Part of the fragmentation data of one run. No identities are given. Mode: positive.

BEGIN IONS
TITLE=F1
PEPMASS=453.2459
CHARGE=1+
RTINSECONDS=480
74.097 39
126.827 5
169.047 6
207.178 6
339.220 6
393.464 6
408.171 7
453.247 100
END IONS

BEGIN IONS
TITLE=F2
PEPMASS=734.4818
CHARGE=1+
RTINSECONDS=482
74.097 100
81.968 3
81.973 4
95.971 4
147.186 16
183.163 42
185.159 34
218.001 15
218.028 12
303.330 7
329.992 4
348.166 4
599.440 4
618.033 4
END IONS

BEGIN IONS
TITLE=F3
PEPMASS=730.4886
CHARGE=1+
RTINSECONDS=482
74.097 100
147.185 15
183.162 85
185.159 15
END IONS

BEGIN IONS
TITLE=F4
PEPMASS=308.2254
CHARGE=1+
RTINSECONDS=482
57.071 12
66.907 3
72.996 3
74.097 100
141.959 4
184.104 4
267.143 8
285.157 7
303.167 4
END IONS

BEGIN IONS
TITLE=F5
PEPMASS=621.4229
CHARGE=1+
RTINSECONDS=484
74.097 100
147.185 9
183.162 46
185.159 15
221.157 4
END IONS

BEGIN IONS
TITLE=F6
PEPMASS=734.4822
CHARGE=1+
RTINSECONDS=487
69.907 4
74.097 100
147.185 12
183.162 45
185.159 43
299.321 3
303.342 4
571.397 4
END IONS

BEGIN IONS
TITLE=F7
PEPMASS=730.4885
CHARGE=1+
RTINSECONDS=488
74.097 100
147.186 11
183.162 74
185.159 16
222.989 4
292.227 4
401.291 3
END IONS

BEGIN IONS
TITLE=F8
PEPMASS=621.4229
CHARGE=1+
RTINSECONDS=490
74.097 100
147.185 8
183.162 43
185.158 11
217.270 16
303.322 3
621.420 13
END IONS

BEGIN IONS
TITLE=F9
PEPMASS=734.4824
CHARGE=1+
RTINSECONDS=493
74.097 100
111.970 4
147.186 11
183.162 45
185.159 39
294.223 4
668.917 4
END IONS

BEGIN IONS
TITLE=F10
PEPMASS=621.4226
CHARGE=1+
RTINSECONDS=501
74.097 100
147.185 9
183.162 41
185.159 10
621.419 21
END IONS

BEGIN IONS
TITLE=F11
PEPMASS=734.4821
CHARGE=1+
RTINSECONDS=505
74.097 100
147.185 13
183.162 41
185.160 41
282.264 3
339.134 3
END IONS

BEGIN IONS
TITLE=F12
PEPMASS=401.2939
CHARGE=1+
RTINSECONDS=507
57.071 4
74.097 100
147.186 5
183.162 12
217.026 6
217.052 11
END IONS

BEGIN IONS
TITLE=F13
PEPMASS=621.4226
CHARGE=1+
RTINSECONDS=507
74.097 100
147.186 9
183.162 42
185.159 10
621.415 4
END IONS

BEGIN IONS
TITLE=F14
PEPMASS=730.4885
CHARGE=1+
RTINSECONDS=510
74.097 100
147.186 15
183.162 82
185.159 15
292.229 5
END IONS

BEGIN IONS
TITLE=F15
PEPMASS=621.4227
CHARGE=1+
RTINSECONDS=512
74.097 100
147.186 10
183.162 46
185.159 11
621.416 4
END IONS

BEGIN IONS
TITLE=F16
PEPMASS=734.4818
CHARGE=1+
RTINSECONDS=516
62.074 4
68.042 3
74.097 100
147.185 14
183.162 49
185.159 50
186.159 4
209.967 4
220.887 12
226.792 4
266.113 3
279.697 4
345.962 4
446.225 3
END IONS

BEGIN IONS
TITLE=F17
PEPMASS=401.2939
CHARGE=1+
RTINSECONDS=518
74.097 100
147.185 4
183.163 13
217.032 13
217.058 3
303.330 4
END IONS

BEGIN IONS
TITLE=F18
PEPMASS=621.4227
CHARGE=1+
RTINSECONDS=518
74.097 100
147.186 7
183.162 43
185.159 11
END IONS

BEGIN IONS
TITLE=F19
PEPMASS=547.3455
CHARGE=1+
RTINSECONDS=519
74.097 27
78.049 4
219.865 22
274.970 5
303.325 8
547.345 100
END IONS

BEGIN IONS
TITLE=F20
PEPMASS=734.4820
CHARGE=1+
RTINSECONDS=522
74.097 100
147.185 12
183.162 37
185.159 37
222.210 10
249.150 4
638.494 3
645.862 4
END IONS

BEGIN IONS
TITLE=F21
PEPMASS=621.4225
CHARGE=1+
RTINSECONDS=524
74.097 100
147.185 10
183.162 50
185.159 14
END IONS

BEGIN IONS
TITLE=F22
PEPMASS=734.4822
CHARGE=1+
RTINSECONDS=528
55.016 4
71.074 4
74.097 100
75.100 5
147.185 14
169.169 4
183.162 45
185.159 50
294.226 5
END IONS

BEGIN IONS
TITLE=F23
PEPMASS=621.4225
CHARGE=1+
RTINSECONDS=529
74.097 100
147.185 8
183.162 48
185.159 14
223.260 4
END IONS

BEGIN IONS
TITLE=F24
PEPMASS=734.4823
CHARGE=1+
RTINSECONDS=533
55.896 4
74.097 100
75.100 3
147.185 13
154.872 4
183.162 46
184.165 4
185.159 52
228.966 4
403.293 5
507.866 4
726.589 4
END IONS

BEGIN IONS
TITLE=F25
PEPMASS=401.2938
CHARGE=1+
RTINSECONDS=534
74.097 100
147.186 4
183.163 10
END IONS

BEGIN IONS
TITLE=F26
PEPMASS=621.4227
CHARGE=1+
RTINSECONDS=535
74.097 100
147.185 11
183.162 52
185.159 15
END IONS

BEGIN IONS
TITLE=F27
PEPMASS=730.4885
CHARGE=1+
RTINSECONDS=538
74.097 100
147.186 15
183.162 94
185.159 18
292.226 4
END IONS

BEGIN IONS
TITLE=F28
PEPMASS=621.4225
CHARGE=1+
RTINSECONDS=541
74.097 100
147.185 11
183.162 50
185.159 13
END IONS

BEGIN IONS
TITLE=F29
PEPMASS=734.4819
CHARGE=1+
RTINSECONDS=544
74.097 100
131.052 4
147.186 14
183.162 45
185.159 42
322.232 4
359.085 4
429.698 4
475.824 4
END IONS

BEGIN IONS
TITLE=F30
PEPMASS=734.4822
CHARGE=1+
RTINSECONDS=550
74.097 100
147.185 12
183.162 48
185.159 48
221.006 15
595.898 4
END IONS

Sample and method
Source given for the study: environmental samples
Acquired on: Q Exactive
Study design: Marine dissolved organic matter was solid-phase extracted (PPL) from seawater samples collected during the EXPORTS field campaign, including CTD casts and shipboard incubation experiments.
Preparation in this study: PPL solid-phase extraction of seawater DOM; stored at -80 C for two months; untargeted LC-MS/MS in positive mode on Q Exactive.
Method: LC-MS/MS positive mode, Q Exactive
Material: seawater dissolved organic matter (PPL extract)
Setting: shipboard incubation experiment
Project: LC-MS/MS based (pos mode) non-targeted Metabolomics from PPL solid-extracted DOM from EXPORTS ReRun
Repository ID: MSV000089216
